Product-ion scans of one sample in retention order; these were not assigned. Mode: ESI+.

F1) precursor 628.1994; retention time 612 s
445.119 23
373.097 19
372.103 47
371.102 100
359.028 18
356.071 17
355.071 57
299.061 52
297.082 21
285.010 56
281.052 27
266.999 31
225.043 33
223.064 60

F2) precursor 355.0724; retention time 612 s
353.308 16
353.264 11
353.156 10
333.310 10
332.306 52
332.064 9
331.304 100
315.265 9
314.294 14
313.292 46
295.282 23
171.116 9
131.093 14
99.062 9

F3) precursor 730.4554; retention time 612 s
730.448 100
673.448 7
672.442 8
670.430 17
615.352 6
374.225 6
346.164 11
328.154 6
306.172 9
300.161 7
282.152 10
260.164 8
227.144 6
184.072 25

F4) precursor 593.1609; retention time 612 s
591.383 49
591.218 27
418.987 12
373.081 12
357.068 37
356.071 54
355.069 100
299.060 32
285.009 30
281.053 28
267.000 22
239.095 19
221.087 18
149.045 18

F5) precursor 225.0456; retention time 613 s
225.044 100
223.206 24
223.064 18
214.990 7
211.007 13
210.013 9
209.156 8
209.011 36
208.034 14
207.032 52
196.974 6
193.001 9
190.999 23
149.133 5

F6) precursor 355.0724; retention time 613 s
355.071 18
353.305 14
353.261 6
333.302 14
332.304 15
331.303 100
315.282 16
314.293 7
313.290 15
297.283 8
295.278 9
149.131 7
140.877 8
129.070 11

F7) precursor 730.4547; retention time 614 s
730.450 100
728.560 11
671.427 12
670.424 27
618.317 13
587.538 12
346.164 22
307.164 14
306.166 25
300.159 17
288.158 19
279.233 10
254.154 10
184.073 16

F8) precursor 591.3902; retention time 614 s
591.386 100
589.534 10
589.372 8
588.400 10
449.396 15
418.989 12
357.060 13
356.070 18
355.069 29
315.221 10
309.142 9
287.011 8
281.052 11
149.042 9

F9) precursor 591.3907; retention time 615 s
591.389 100
589.422 10
589.366 4
556.421 6
479.263 17
449.382 4
381.293 4
367.139 6
355.075 12
339.287 5
310.312 8
279.086 5
267.998 5
177.087 5

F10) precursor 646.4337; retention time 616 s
646.429 100
644.415 70
643.427 9
586.405 12
584.394 10
474.283 21
472.268 12
302.141 10
280.156 10
260.123 8
235.153 10
234.150 9
223.098 18
216.137 9

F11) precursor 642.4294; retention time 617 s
642.431 55
640.436 52
639.420 40
625.572 40
586.408 83
584.389 42
534.310 40
477.319 100
362.238 39
302.137 45
280.153 71
262.141 66
260.123 37
234.150 52

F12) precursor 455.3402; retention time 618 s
285.196 4
284.189 13
283.189 28
172.066 5
171.065 33
166.124 4
154.058 15
153.055 100
125.060 4
89.987 3

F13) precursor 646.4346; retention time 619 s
646.428 100
644.413 22
587.406 8
586.408 13
526.384 6
474.279 15
414.262 9
396.273 5
284.150 8
280.153 7
262.144 10
244.131 6
234.152 10
223.097 10

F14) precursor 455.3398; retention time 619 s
323.323 4
285.196 7
284.197 7
283.190 38
172.100 6
172.066 11
171.064 48
154.057 9
153.055 100
152.865 4
135.041 6
126.854 4
125.063 9
97.060 4

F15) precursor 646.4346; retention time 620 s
646.429 100
644.413 14
587.413 7
586.405 17
534.304 5
526.385 5
474.282 9
414.260 6
334.209 8
280.155 10
262.144 9
235.136 6
234.150 8
216.139 5

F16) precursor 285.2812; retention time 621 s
285.279 100
283.220 6
264.109 10
247.231 6
216.204 8
215.205 10
201.184 8
173.157 6
153.127 5
153.057 6
145.123 14
139.112 7
117.089 7
115.113 9

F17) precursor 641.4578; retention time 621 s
641.451 100
639.288 18
638.472 22
586.408 17
534.307 22
529.311 19
477.319 78
474.284 50
340.174 39
313.169 18
300.115 21
280.152 23
234.148 27
105.072 21

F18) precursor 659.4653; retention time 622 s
659.461 100
600.452 10
599.429 15
548.332 11
547.339 11
418.267 13
417.270 15
381.280 11
357.254 12
353.211 9
334.127 19
333.140 14
269.149 10
223.143 10

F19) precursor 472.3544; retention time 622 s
455.338 7
395.314 10
362.233 9
305.167 7
284.194 10
283.192 32
172.069 10
171.066 100
154.053 8
153.078 15
153.055 76
135.045 15
125.058 18
107.052 19

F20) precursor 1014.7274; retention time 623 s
565.350 3
564.350 4
563.354 19
562.399 10
561.395 40
560.392 100
559.518 5
559.379 6
558.379 9
478.324 4
477.316 19
171.062 4

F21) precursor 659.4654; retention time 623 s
659.460 100
600.443 6
599.437 9
547.334 10
445.261 7
418.265 5
417.274 19
381.274 8
357.252 6
353.207 8
334.126 13
333.141 8
269.151 17
223.145 7

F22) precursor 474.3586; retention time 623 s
474.354 100
472.337 11
417.296 7
365.193 13
305.170 5
283.192 5
172.069 6
171.065 35
154.058 7
153.055 35
136.048 4
135.044 4
125.060 14
107.050 4

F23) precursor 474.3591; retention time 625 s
474.355 100
472.338 3
471.379 1
385.848 1
365.193 3
362.229 6
353.985 1
305.170 1
250.105 3
171.065 3
155.019 1
153.055 5
135.045 1
125.060 3

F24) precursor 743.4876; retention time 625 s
743.483 100
741.553 11
740.558 16
685.468 18
684.447 13
603.538 25
575.496 14
561.444 13
551.369 14
549.491 16
379.226 11
195.004 83
184.074 68
97.102 13

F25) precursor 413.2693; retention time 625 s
413.264 100
411.347 7
410.159 3
379.995 3
301.146 3
111.120 3

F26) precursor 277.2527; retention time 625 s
277.252 100
275.239 15
275.199 6
275.159 10
257.236 8
165.132 7
165.100 8
150.023 11
149.023 16
137.096 5
121.093 6

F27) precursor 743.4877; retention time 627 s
743.484 85
685.472 27
599.542 18
575.502 18
550.485 14
549.484 23
413.266 18
379.222 15
336.181 14
318.172 16
300.158 17
272.163 20
195.003 100
184.073 90

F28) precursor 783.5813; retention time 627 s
414.269 14
413.266 60
395.304 4
394.302 24
393.298 100
392.289 4
391.283 10
301.140 4
184.073 15

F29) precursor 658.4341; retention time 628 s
658.429 100
599.409 4
598.407 10
546.305 8
538.383 4
486.283 13
426.260 6
293.156 4
292.154 15
274.144 8
256.134 4
246.149 8
228.138 10
201.126 4

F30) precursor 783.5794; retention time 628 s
415.274 5
414.270 29
413.266 100
394.302 16
393.296 45
392.283 16
391.282 59
302.146 3
301.139 8
279.157 3
189.015 5
184.073 16

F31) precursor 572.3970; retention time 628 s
572.392 100
460.267 5
413.268 5
400.245 14
348.140 5
317.174 4
288.119 6
266.142 9
248.126 14
220.132 4
202.122 10
193.122 4
182.190 7
163.110 6

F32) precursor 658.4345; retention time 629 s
658.429 100
599.411 4
598.406 9
538.384 4
486.282 10
426.263 5
374.158 4
310.166 5
292.154 13
274.143 8
256.134 6
246.150 9
228.138 11
219.140 5

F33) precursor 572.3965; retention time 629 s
572.393 100
513.374 4
512.371 3
461.274 3
460.266 7
400.246 7
317.172 3
288.124 7
266.138 7
248.128 11
220.136 3
203.127 3
202.124 8
175.112 5

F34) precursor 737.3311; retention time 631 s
737.326 100
735.331 97
665.263 17
629.291 33
628.299 14
627.293 34
593.313 14
591.315 43
409.152 10
408.156 13
398.139 10
397.140 22
289.189 31
184.073 25

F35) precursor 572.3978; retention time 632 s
572.393 100
512.370 6
461.270 3
460.268 7
401.251 3
400.246 12
348.142 4
288.121 6
266.140 6
249.132 3
248.128 15
230.118 4
220.133 5
202.124 13

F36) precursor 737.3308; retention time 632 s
737.325 100
735.327 78
630.287 11
629.289 31
628.296 15
627.292 44
593.316 15
592.322 16
591.320 37
408.157 22
399.139 13
397.138 13
289.188 25
184.073 14

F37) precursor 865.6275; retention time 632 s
865.626 100
863.577 6
862.605 5
591.225 5
589.220 6
583.247 14
572.395 5
553.246 8
487.355 14
486.367 6
451.193 6
302.673 6
184.075 12
179.121 6

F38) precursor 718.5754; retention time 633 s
718.571 52
716.557 23
577.519 10
575.540 16
572.397 16
550.489 32
549.486 100
537.530 7
378.277 9
340.290 9
339.292 16
185.074 8
184.074 58
109.099 9

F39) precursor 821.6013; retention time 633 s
821.594 100
818.604 7
818.504 7
817.589 12
577.518 8
548.187 5
540.295 7
539.281 5
511.306 6
486.353 8
337.105 5
313.277 12
185.049 5
184.073 69

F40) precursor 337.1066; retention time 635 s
337.104 100
335.305 7
335.218 13
335.173 17
335.128 7
256.268 12
250.127 9

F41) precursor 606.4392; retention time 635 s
606.435 100
587.469 12
494.297 8
435.294 9
434.284 15
337.276 14
322.165 13
277.169 10
276.159 20
258.149 25
235.127 9
217.119 16
190.122 13
189.128 11

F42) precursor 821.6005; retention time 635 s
821.596 100
819.625 13
818.606 14
817.582 12
539.285 16
512.307 16
511.292 14
354.270 13
337.102 39
313.280 21
196.070 11
185.076 21
184.073 86
104.104 10

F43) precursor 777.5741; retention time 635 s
777.567 100
775.620 6
774.613 13
774.485 8
718.476 7
646.836 6
591.560 6
513.291 7
486.353 11
244.162 6
186.081 8
185.079 8
184.073 66
168.078 11

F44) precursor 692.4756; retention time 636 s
692.471 100
690.510 10
689.516 14
689.356 11
633.451 14
632.447 11
549.523 10
520.323 10
451.286 11
340.210 8
302.171 7
284.156 13
228.087 10
184.077 22

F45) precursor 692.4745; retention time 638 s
692.470 100
690.521 28
690.458 11
689.521 53
634.464 8
632.455 23
580.330 12
550.529 10
549.529 8
520.327 10
360.320 12
284.151 9
200.090 8
184.073 19

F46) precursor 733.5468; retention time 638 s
733.545 100
731.483 6
730.516 3
729.602 3
611.558 5
549.484 4
455.149 3
346.211 3
341.227 4
313.180 6
271.077 3
253.061 4
195.008 6
184.073 27

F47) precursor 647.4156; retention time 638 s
647.416 100
645.489 13
645.428 7
644.466 11
644.360 7
588.392 10
587.386 12
475.264 9
416.183 7
338.341 8
334.201 24
263.129 21
235.134 12
126.020 8

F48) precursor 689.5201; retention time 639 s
689.516 100
687.492 8
687.477 4
686.523 5
686.433 4
632.449 5
551.522 4
549.526 6
520.328 4
291.209 4
228.085 5
184.073 12
163.118 4
137.904 4

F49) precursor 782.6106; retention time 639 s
782.599 46
780.636 6
780.580 6
779.549 12
778.584 6
681.417 11
596.383 8
447.359 8
445.366 7
441.132 9
196.073 7
185.081 16
184.073 100
150.916 8

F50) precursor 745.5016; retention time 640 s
745.494 90
743.483 64
686.483 13
685.477 24
603.543 13
575.499 19
573.363 17
551.373 13
491.346 22
379.227 15
300.159 13
195.003 62
184.073 100
176.990 13

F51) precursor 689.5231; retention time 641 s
689.514 100
687.503 8
687.445 10
686.447 16
660.490 13
554.363 8
549.529 15
477.333 15
399.153 9
378.169 9
349.217 8
333.167 8
210.072 9
184.072 29

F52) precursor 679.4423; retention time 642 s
679.437 62
677.493 50
677.423 100
405.128 12
365.131 11
339.343 17
338.335 12
279.085 20
239.093 24
237.114 10
237.073 14
233.082 27
221.084 16
193.085 27

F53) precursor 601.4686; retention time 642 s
601.463 100
599.464 3
599.394 4
577.368 5
506.371 5
488.307 6
474.327 7
322.169 10
320.182 3
302.153 5
276.157 4
261.083 5
205.160 6
175.111 6

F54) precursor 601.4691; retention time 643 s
601.464 100
599.410 5
533.356 2
474.319 4
421.257 3
350.197 3
322.162 3
304.150 4
276.156 5
225.226 2

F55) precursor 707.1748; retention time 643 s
707.170 100
705.516 5
705.412 4
704.451 6
446.130 5
430.080 4
427.114 10
373.098 5
371.101 7
355.065 4
301.066 6
287.005 4
267.005 4
184.074 8

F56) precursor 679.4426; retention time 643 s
679.439 100
677.492 65
677.420 64
567.311 9
505.274 11
405.126 16
283.104 8
279.086 22
240.102 14
239.091 31
221.079 9
215.080 10
193.087 10
191.071 8

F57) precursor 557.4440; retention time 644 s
557.440 100
555.356 6
554.561 3
554.363 8
399.315 3
222.142 4

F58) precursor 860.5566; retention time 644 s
860.547 100
858.534 38
800.533 17
799.571 10
740.492 13
738.501 11
688.412 13
583.265 11
378.194 9
360.180 19
332.185 14
321.137 9
296.168 11
184.074 16

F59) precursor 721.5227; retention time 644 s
721.522 100
719.624 12
719.564 17
719.469 25
718.574 19
685.440 15
663.473 10
551.483 10
550.493 36
549.486 91
333.176 12
237.218 8
184.075 52
109.101 10

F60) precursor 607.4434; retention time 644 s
607.445 89
605.424 21
546.399 14
435.292 23
434.291 48
323.168 21
322.165 100
305.156 22
304.157 40
276.160 48
216.138 19
216.072 15
192.066 16
189.122 18

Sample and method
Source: Cyanobacteria
MS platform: maXis
Preparation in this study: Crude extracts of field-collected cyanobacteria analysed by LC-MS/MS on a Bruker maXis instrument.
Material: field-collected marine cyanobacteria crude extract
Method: maXis LC-MS/MS
Study: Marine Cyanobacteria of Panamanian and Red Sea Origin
